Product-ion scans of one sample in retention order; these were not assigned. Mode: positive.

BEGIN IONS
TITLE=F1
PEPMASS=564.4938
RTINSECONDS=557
564.496 999
264.254 271
550.514 181
562.441 116
252.255 91
282.260 75
562.488 60
561.472 57
562.543 54
561.522 42
123.090 31
323.137 30
263.242 28
310.296 28
547.263 26
545.512 25
163.090 25
213.161 25
265.255 23
294.251 23
148.088 22
381.213 22
532.515 22
265.089 22
332.221 22
547.300 22
307.248 21
265.129 21
END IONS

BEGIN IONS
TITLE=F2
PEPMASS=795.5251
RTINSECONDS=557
795.523 999
347.174 121
791.516 73
793.546 67
735.506 59
179.119 55
791.590 55
792.560 55
401.259 53
793.595 53
736.512 52
301.237 46
348.177 41
149.108 35
436.254 35
166.112 35
305.864 33
222.138 31
107.025 29
195.128 28
759.069 28
323.259 26
532.314 26
391.302 26
496.812 26
95.056 25
542.413 25
191.128 25
END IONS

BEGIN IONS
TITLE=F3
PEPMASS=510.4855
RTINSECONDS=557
492.474 999
493.476 330
494.490 201
510.490 67
475.446 59
109.073 44
457.438 42
270.262 38
81.038 38
95.056 33
495.497 29
85.070 29
151.124 29
137.108 28
252.254 28
123.091 26
121.074 25
149.108 23
97.073 22
256.248 22
476.472 21
125.067 20
180.155 20
111.089 18
191.163 17
83.055 16
195.156 15
142.002 14
END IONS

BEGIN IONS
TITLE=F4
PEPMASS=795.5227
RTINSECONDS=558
795.523 999
347.173 87
735.505 81
791.531 77
793.581 71
435.248 69
736.507 51
792.528 46
301.243 45
124.064 40
792.007 39
124.995 35
266.135 35
737.529 31
121.073 30
151.054 30
357.279 29
319.183 29
302.242 28
680.726 27
161.109 25
419.268 25
629.472 25
233.088 25
291.137 25
104.960 24
279.022 24
298.367 24
END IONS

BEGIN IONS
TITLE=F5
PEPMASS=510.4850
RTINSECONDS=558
492.474 999
493.478 419
494.484 294
475.452 110
510.483 89
252.252 77
109.073 73
111.087 70
83.055 68
256.246 60
135.090 59
270.265 55
165.146 44
495.498 44
242.230 42
288.277 42
476.453 40
209.062 38
95.055 37
137.109 35
238.245 33
508.280 29
123.016 27
293.264 26
179.087 25
508.357 25
123.090 24
85.000 24
END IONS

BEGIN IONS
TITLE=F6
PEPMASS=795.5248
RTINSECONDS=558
795.522 999
347.175 203
182.031 70
793.603 65
301.242 58
792.271 53
792.576 49
791.529 45
792.644 44
793.539 42
735.511 40
237.096 38
302.246 38
793.441 37
205.066 36
792.515 35
109.075 34
358.278 33
375.229 33
435.264 33
736.488 33
81.002 32
357.260 32
741.626 32
149.109 31
793.654 30
135.096 27
251.107 27
END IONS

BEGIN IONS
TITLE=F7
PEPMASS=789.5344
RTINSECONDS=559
789.533 999
687.495 37
785.587 37
787.613 35
729.512 34
787.494 31
688.495 26
786.541 26
786.620 24
785.627 24
195.044 22
371.227 21
315.157 21
387.231 21
341.277 20
215.125 19
237.087 19
787.571 19
508.235 18
301.236 18
605.384 18
786.324 17
786.398 17
689.496 17
487.335 16
357.272 15
686.498 15
209.060 15
END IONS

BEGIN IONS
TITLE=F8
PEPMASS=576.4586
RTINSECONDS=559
576.459 999
574.466 95
573.489 88
574.521 86
124.060 49
123.014 44
334.222 44
561.487 44
573.283 41
369.175 40
377.343 40
573.390 38
265.097 38
295.137 36
556.436 36
135.098 34
180.056 34
181.063 34
235.115 34
555.502 32
183.100 31
222.209 31
93.038 30
167.054 30
573.560 30
144.003 29
236.204 28
574.146 27
END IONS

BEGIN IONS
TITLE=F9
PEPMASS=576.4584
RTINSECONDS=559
576.460 999
573.571 47
574.475 32
573.279 29
573.467 25
573.423 23
574.536 23
560.516 22
329.152 20
431.359 19
132.069 18
225.097 17
137.032 17
261.092 17
306.281 17
219.120 16
247.187 16
241.167 16
418.335 15
419.346 15
151.125 14
247.082 14
561.543 14
572.467 14
123.052 14
220.762 14
364.188 14
124.059 13
END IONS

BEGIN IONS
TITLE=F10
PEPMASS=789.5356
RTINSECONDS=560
789.533 999
787.496 87
787.632 74
117.067 54
124.061 41
687.525 40
688.502 38
787.570 36
195.076 33
343.205 33
410.220 31
430.368 30
377.273 30
363.264 29
785.584 29
224.044 28
689.489 28
753.558 27
525.307 27
193.070 26
664.465 26
711.490 26
375.164 25
418.172 25
625.502 24
415.268 23
496.834 23
499.298 23
END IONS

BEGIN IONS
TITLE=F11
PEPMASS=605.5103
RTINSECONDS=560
605.510 999
603.496 796
321.231 163
323.244 92
602.545 32
603.296 25
322.240 24
585.493 22
587.507 20
602.498 19
324.247 18
603.243 17
181.062 16
325.257 13
107.056 11
283.098 11
325.202 11
361.237 11
123.093 10
284.284 10
343.164 10
171.096 10
586.497 10
567.471 10
435.274 9
267.158 9
135.097 9
201.132 9
END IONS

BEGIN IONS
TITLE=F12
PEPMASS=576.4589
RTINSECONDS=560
576.457 999
573.566 74
334.229 57
573.487 47
574.556 46
574.498 31
574.595 29
360.252 25
556.497 24
121.076 22
328.238 22
574.357 21
574.417 21
352.244 20
309.218 20
427.350 20
203.086 19
107.055 19
281.237 18
173.063 17
221.127 17
283.126 17
349.150 17
169.027 17
401.212 17
300.255 16
146.084 16
266.270 16
END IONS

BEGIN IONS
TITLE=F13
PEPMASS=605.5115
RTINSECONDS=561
605.512 999
603.498 252
323.246 111
321.231 60
587.499 20
324.250 17
585.484 17
602.496 12
305.235 12
586.496 11
95.058 9
165.069 9
602.566 8
117.044 7
123.015 7
123.092 7
589.525 6
322.231 6
149.113 6
185.116 6
539.451 6
122.074 6
327.221 6
603.373 6
203.121 6
121.078 6
211.121 6
124.063 6
END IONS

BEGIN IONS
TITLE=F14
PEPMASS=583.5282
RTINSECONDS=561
283.251 999
265.239 594
247.228 235
284.255 189
299.245 140
547.505 130
529.505 86
181.138 77
83.054 77
199.149 72
266.243 68
135.094 66
153.105 66
125.070 60
167.123 55
195.156 49
285.257 46
81.036 44
151.125 43
149.109 41
248.232 40
205.179 39
163.128 38
109.074 37
123.091 37
107.057 35
145.075 35
111.089 33
END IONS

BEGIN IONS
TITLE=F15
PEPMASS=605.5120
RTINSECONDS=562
605.511 999
323.244 154
603.457 57
603.494 56
587.497 23
602.482 21
328.226 20
324.241 20
588.508 15
602.546 15
165.071 12
603.274 12
124.059 12
201.136 11
585.490 11
603.579 11
603.357 9
405.369 9
589.526 8
559.470 8
571.498 7
119.057 7
157.077 7
325.250 6
321.224 6
282.271 6
477.310 6
141.109 6
END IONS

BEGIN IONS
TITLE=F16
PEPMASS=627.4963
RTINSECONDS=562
627.496 999
625.481 298
625.310 35
624.039 30
624.523 20
308.253 19
221.060 17
345.228 16
321.237 16
355.053 16
609.552 16
624.487 15
119.059 15
193.064 15
255.108 12
309.240 12
161.107 12
356.252 12
310.952 12
347.246 12
339.282 11
251.110 11
357.244 11
211.079 11
255.203 11
477.274 11
625.074 10
327.264 10
END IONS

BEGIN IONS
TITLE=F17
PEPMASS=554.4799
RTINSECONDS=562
312.242 999
264.255 960
536.504 399
330.256 351
551.631 345
518.491 232
76.007 230
237.205 199
313.244 190
282.266 175
265.256 164
537.507 149
331.257 138
252.253 127
554.486 127
552.632 118
219.196 98
506.487 78
83.054 71
538.511 69
519.492 66
121.073 64
81.038 62
507.486 56
326.260 49
135.093 46
253.253 45
314.243 44
END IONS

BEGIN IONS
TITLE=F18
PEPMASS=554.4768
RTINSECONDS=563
312.242 999
264.255 490
536.502 450
330.254 386
237.207 244
551.630 211
76.007 188
518.491 181
313.247 158
537.508 134
554.475 121
552.635 94
265.258 94
538.511 93
506.491 91
331.256 88
252.254 84
282.267 83
135.093 80
519.496 58
219.191 54
137.107 43
121.074 36
326.258 34
551.273 30
238.207 28
211.188 28
253.252 28
END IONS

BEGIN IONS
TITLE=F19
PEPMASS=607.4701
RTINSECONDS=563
605.510 999
607.470 984
605.457 231
323.245 160
604.504 102
165.070 67
605.305 54
587.495 42
605.615 39
559.464 31
324.243 30
325.148 30
330.246 30
605.382 30
111.089 30
283.252 29
429.363 28
604.285 27
311.281 27
163.125 26
491.405 26
363.124 25
279.217 25
123.015 24
485.388 24
525.467 23
457.393 23
604.580 23
END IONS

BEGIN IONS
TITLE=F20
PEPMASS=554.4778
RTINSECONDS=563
312.243 999
330.254 376
264.255 359
536.504 355
313.244 260
237.206 214
537.501 137
518.490 137
76.007 136
554.477 131
551.630 128
252.254 64
265.258 57
331.261 48
519.495 43
282.266 43
135.092 43
538.513 38
552.638 36
238.208 36
506.488 35
97.072 33
326.258 30
123.092 29
283.267 27
121.075 26
219.194 25
107.057 25
END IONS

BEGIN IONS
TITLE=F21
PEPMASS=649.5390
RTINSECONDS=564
649.541 999
647.509 179
344.224 53
395.253 30
140.045 26
647.426 25
179.048 23
339.243 22
405.264 22
646.561 20
646.299 20
646.491 20
370.216 18
95.053 18
647.331 16
121.075 16
629.505 16
268.253 15
632.618 15
165.069 15
647.598 14
159.097 14
275.148 13
345.227 13
511.368 13
233.215 13
269.221 13
386.180 12
END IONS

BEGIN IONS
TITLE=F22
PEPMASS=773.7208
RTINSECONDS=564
387.355 999
369.344 758
388.358 293
370.347 238
773.722 103
147.093 72
135.092 69
161.110 56
249.243 55
389.362 51
121.075 43
243.194 42
371.353 38
229.179 33
189.144 31
193.177 26
123.091 26
217.178 26
175.128 25
262.238 24
163.127 23
203.160 20
204.070 20
257.207 19
405.364 18
149.110 17
125.107 16
137.108 16
END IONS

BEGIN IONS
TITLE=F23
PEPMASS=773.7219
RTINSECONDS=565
387.355 999
369.344 690
388.358 244
370.346 229
135.092 94
773.720 93
201.144 56
147.094 51
161.111 50
207.192 45
189.143 43
243.193 41
175.128 40
149.109 37
389.362 37
215.163 36
249.244 35
262.239 35
203.161 34
752.608 33
121.076 32
590.543 28
123.090 26
273.244 25
204.068 25
137.108 24
261.243 24
109.073 24
END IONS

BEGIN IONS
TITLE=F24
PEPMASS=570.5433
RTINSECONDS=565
570.547 999
552.533 622
284.283 353
553.537 207
266.270 169
510.485 160
534.516 102
285.286 94
268.250 81
511.487 57
254.269 50
551.507 49
568.530 49
535.524 47
550.516 47
95.056 43
554.535 37
83.056 36
516.508 35
238.240 34
326.300 34
267.273 33
308.286 29
256.252 28
109.073 26
568.427 26
286.264 25
272.246 25
END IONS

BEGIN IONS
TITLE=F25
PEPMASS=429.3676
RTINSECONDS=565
429.366 999
165.070 837
205.103 94
191.087 79
163.089 74
219.122 73
369.340 73
164.060 72
166.073 70
177.071 57
427.248 47
387.353 37
135.056 36
85.069 35
137.071 32
175.090 30
275.182 29
388.366 28
247.153 27
370.347 26
139.053 26
161.107 26
149.074 25
176.060 24
209.063 24
136.066 23
189.144 23
99.088 22
END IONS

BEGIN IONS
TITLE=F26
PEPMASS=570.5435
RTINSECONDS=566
570.545 999
552.531 662
284.282 289
553.536 274
266.270 230
510.484 206
534.523 137
256.249 75
511.489 75
268.249 69
238.236 63
302.296 53
554.540 53
95.056 46
285.287 45
81.038 39
254.267 37
326.292 36
516.514 35
535.528 35
492.474 33
568.535 31
512.497 30
267.277 29
83.052 27
135.095 25
257.249 24
161.112 21
END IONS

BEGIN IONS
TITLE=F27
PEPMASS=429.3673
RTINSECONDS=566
429.368 999
165.070 738
166.074 122
163.090 109
205.104 107
191.090 75
219.119 71
164.059 67
149.072 62
137.071 52
177.068 50
135.055 46
369.339 30
136.063 29
95.056 29
201.107 29
175.088 28
427.195 28
187.090 27
119.059 25
331.255 24
217.140 23
179.082 22
401.334 21
427.224 21
427.289 21
233.134 20
189.109 19
END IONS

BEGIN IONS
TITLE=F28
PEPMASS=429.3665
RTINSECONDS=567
429.367 999
165.069 766
164.062 124
163.091 87
191.090 85
177.071 82
205.103 64
166.071 59
219.120 56
149.073 49
187.093 36
137.071 35
201.107 32
427.221 31
427.298 28
175.092 27
289.201 26
121.039 24
135.056 23
233.137 23
136.064 21
261.170 21
427.184 21
275.188 20
85.070 20
206.109 20
303.218 20
177.107 19
END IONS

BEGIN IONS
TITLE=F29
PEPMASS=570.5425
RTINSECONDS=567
570.544 999
552.533 460
510.485 326
284.282 262
553.529 174
511.485 170
266.271 156
238.237 137
256.249 111
534.516 93
285.284 76
535.523 57
272.242 56
268.248 48
267.271 48
492.467 48
254.267 44
226.236 41
554.543 38
302.295 36
512.490 30
95.056 29
121.074 28
554.502 26
123.092 23
111.088 23
257.255 22
109.074 22
END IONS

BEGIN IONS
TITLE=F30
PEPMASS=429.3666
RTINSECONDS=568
165.069 999
429.368 877
205.104 125
164.061 121
166.073 102
177.070 77
191.086 72
163.089 65
137.071 59
219.123 56
149.072 38
136.063 37
187.091 32
175.093 30
85.070 30
135.057 25
176.064 25
177.105 24
215.126 23
159.093 20
189.102 19
109.073 18
275.186 18
121.039 17
81.038 17
233.138 17
289.203 17
206.111 16
END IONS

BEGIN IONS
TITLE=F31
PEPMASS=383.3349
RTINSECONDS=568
383.336 999
381.317 400
187.102 311
211.106 94
186.096 88
199.102 68
188.107 60
197.086 40
213.119 40
200.110 28
174.093 27
172.081 26
97.069 23
381.175 23
179.051 21
161.084 21
293.124 20
121.071 19
368.316 19
185.083 19
170.058 17
173.085 17
182.060 17
169.026 16
181.062 16
196.083 16
381.213 16
321.165 14
END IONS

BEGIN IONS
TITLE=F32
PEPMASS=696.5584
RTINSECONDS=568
414.294 999
339.258 236
415.299 231
696.552 166
416.316 135
161.110 121
694.573 111
321.246 92
175.130 90
693.562 86
135.094 84
149.109 78
340.260 61
419.247 58
199.131 58
680.600 57
158.061 54
676.566 50
215.162 48
201.147 46
85.034 42
177.108 40
693.448 39
677.584 36
693.514 35
181.063 34
133.074 34
147.094 34
END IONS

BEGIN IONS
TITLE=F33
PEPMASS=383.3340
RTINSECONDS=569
383.334 999
187.103 321
381.318 139
186.095 51
188.106 44
199.103 43
368.311 36
381.178 30
200.114 24
211.107 22
185.086 20
172.078 19
123.014 18
173.088 18
338.332 15
213.123 15
209.056 13
171.074 9
181.062 8
124.061 7
252.117 7
212.110 7
137.033 7
201.114 7
147.075 7
267.108 7
191.162 6
369.307 6
END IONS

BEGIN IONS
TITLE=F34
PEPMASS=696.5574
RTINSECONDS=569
414.294 999
415.297 321
339.259 207
696.558 117
416.310 108
201.145 95
175.128 94
321.247 68
340.262 66
694.558 63
693.552 61
676.554 55
252.147 54
161.110 54
229.143 52
121.075 50
212.112 50
177.106 43
678.579 42
187.126 41
215.162 41
147.092 41
243.157 40
239.165 34
76.007 34
81.038 33
199.130 31
93.040 31
END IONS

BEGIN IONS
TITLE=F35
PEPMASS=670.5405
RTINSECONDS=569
414.293 999
415.296 325
670.541 264
668.631 173
339.259 132
321.248 109
201.145 78
177.107 71
175.123 71
149.112 67
282.264 55
159.092 51
215.161 46
189.107 45
340.262 43
163.126 43
668.528 41
187.136 41
135.090 39
667.460 39
177.142 39
229.178 38
76.011 38
668.500 38
226.128 37
416.301 37
668.123 37
147.092 37
END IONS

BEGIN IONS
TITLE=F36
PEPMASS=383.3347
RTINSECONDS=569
383.335 999
187.103 292
199.104 54
381.318 39
186.094 38
188.106 37
200.110 26
213.118 24
368.306 23
171.070 17
381.183 16
173.084 10
174.095 10
369.312 10
172.081 9
185.085 8
211.101 8
123.017 7
338.331 7
197.092 6
201.117 6
255.105 5
223.091 5
END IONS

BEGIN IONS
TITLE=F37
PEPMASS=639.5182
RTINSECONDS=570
639.519 999
357.271 91
338.306 58
353.257 42
358.269 23
636.539 21
637.516 18
339.314 17
354.272 15
177.144 14
119.061 14
251.220 13
266.237 13
106.024 12
129.078 11
637.672 11
382.333 10
101.030 10
268.293 10
168.113 10
637.336 10
261.155 9
83.053 9
149.109 9
308.246 9
215.168 9
295.238 9
519.528 9
END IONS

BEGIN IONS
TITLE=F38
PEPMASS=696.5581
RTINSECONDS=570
414.293 999
415.297 244
339.257 146
161.111 136
696.559 135
159.095 121
694.562 110
201.145 110
321.248 95
175.128 94
76.007 87
416.300 60
419.248 57
147.095 53
158.060 53
340.260 51
693.574 50
252.144 48
149.109 46
676.566 45
332.210 44
225.146 42
322.248 41
81.038 40
297.243 40
177.106 38
215.162 37
238.128 36
END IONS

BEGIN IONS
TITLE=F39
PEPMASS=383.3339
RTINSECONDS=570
383.335 999
187.104 264
186.095 64
188.105 31
199.103 30
213.121 28
368.316 21
200.112 14
381.180 13
174.094 11
172.080 11
171.070 10
137.031 8
381.313 7
201.118 6
185.088 6
173.086 6
338.334 6
381.219 5
END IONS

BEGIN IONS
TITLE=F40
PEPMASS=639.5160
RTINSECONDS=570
639.518 999
357.268 142
338.309 47
353.257 34
339.311 32
637.523 21
382.339 20
215.162 20
358.272 20
247.153 14
233.220 14
147.093 13
247.224 13
637.469 13
637.386 13
636.463 13
637.324 12
221.139 12
636.528 12
268.288 11
356.255 11
636.572 11
529.498 11
97.072 11
284.257 11
280.245 11
624.515 10
121.076 10
END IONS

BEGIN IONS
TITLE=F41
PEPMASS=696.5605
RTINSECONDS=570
414.294 999
415.294 261
339.257 168
696.561 114
321.245 112
159.095 82
201.143 79
416.301 73
175.128 50
149.111 45
173.115 45
161.112 43
215.163 39
694.564 37
163.091 36
147.093 36
334.228 36
340.263 34
239.165 33
419.246 33
119.059 31
76.006 30
213.145 30
677.589 30
693.491 29
676.587 26
680.606 26
693.565 26
END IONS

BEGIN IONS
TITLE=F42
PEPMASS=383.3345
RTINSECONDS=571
383.335 999
187.103 290
186.095 50
188.106 27
199.103 22
368.309 21
200.111 20
213.121 19
381.181 14
173.084 14
172.077 10
214.126 7
174.097 7
185.090 7
381.210 6
171.071 6
201.114 5
END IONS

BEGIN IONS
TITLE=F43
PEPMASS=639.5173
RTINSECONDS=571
639.516 999
357.269 133
358.275 50
637.517 45
338.306 44
339.321 36
268.286 31
247.153 25
353.256 25
135.094 22
354.262 20
547.477 16
177.145 15
359.281 14
548.475 14
221.139 13
269.287 11
264.253 11
115.008 10
211.075 10
93.041 10
83.055 10
207.118 10
355.253 10
636.495 10
356.257 10
637.358 9
123.088 9
END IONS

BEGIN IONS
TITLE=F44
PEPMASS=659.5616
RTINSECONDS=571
359.286 999
283.250 869
360.290 316
592.526 266
265.239 243
284.252 183
195.120 175
135.092 169
299.247 167
341.272 165
149.110 165
163.128 155
593.535 117
263.187 116
249.169 102
189.142 100
323.264 97
177.144 83
657.567 79
123.089 77
95.055 75
121.074 74
175.125 72
191.159 70
656.558 68
203.159 66
342.282 66
177.108 65
END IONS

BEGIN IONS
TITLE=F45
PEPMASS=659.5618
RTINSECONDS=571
359.286 999
283.250 950
360.290 245
299.245 202
284.254 184
265.238 182
149.110 140
163.126 138
592.525 128
341.278 112
135.091 90
223.155 88
247.230 78
323.264 67
177.142 63
249.171 60
195.120 59
342.275 58
593.529 53
217.176 50
657.504 49
263.184 49
245.213 47
109.074 47
121.074 45
95.057 43
151.125 41
189.144 40
END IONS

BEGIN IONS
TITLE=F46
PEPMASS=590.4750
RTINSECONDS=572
590.475 999
587.508 158
588.507 125
587.551 43
588.460 34
345.172 30
348.246 29
352.241 27
588.567 27
532.511 21
556.308 19
569.490 19
570.516 19
268.255 17
349.233 17
587.609 16
541.454 16
587.337 16
334.238 15
572.543 15
366.254 15
212.227 14
403.347 13
505.213 13
296.141 13
572.474 13
577.498 13
197.116 12
END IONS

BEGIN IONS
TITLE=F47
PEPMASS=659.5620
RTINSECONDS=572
283.251 999
359.286 858
284.255 212
265.240 210
360.289 195
341.275 168
299.246 149
149.110 111
323.264 99
163.126 99
135.091 98
592.528 96
121.074 66
195.121 65
263.188 57
247.226 56
209.136 56
177.143 55
181.103 53
109.073 49
593.532 40
249.168 38
223.154 34
191.160 32
300.252 30
171.116 29
175.128 29
137.108 28
END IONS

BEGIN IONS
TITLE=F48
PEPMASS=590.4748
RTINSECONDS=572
590.475 999
587.508 104
588.506 64
348.242 33
431.331 16
470.258 15
547.554 13
587.241 13
293.157 13
366.259 13
180.093 11
109.073 10
255.109 10
279.209 10
330.241 10
146.087 9
188.090 9
333.281 9
201.147 9
205.073 9
123.017 9
349.252 9
525.453 9
587.598 9
183.046 9
213.107 9
245.215 9
279.181 9
END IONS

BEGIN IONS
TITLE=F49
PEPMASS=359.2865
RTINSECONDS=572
359.283 999
357.271 655
135.093 585
95.056 429
149.108 262
133.075 256
181.100 235
175.125 208
261.178 192
163.127 167
136.095 160
249.168 158
250.174 139
151.126 135
85.032 133
189.144 131
159.094 127
341.266 125
145.077 121
195.118 115
223.157 115
357.203 108
225.160 90
123.054 83
77.006 79
203.121 79
129.063 77
160.102 77
END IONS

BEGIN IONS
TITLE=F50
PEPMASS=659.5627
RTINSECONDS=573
283.251 999
359.286 847
360.289 229
284.255 186
265.239 179
341.274 158
299.248 89
149.109 86
135.092 75
195.118 72
163.126 70
249.170 62
177.144 57
121.075 56
247.228 56
323.265 52
342.278 43
189.143 43
245.212 42
123.092 42
209.136 38
592.530 36
277.202 35
169.101 34
266.243 34
281.237 33
361.292 33
263.186 32
END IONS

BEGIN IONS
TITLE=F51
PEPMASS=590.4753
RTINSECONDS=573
590.476 999
587.507 75
588.511 57
348.241 24
588.560 20
109.074 13
587.453 12
135.098 11
235.081 10
195.118 10
551.857 10
268.276 9
350.253 9
310.304 8
542.464 8
334.237 8
529.727 8
84.037 7
352.233 7
463.359 7
219.166 7
311.284 7
569.482 7
588.310 7
307.253 7
111.119 7
153.032 7
300.239 7
END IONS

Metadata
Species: Homo sapiens
Acquired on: maXis
This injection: treatment: storage in 100% ethanol; material: feces on swab
Study: 20200205 FecalKit LCMS Evaluation
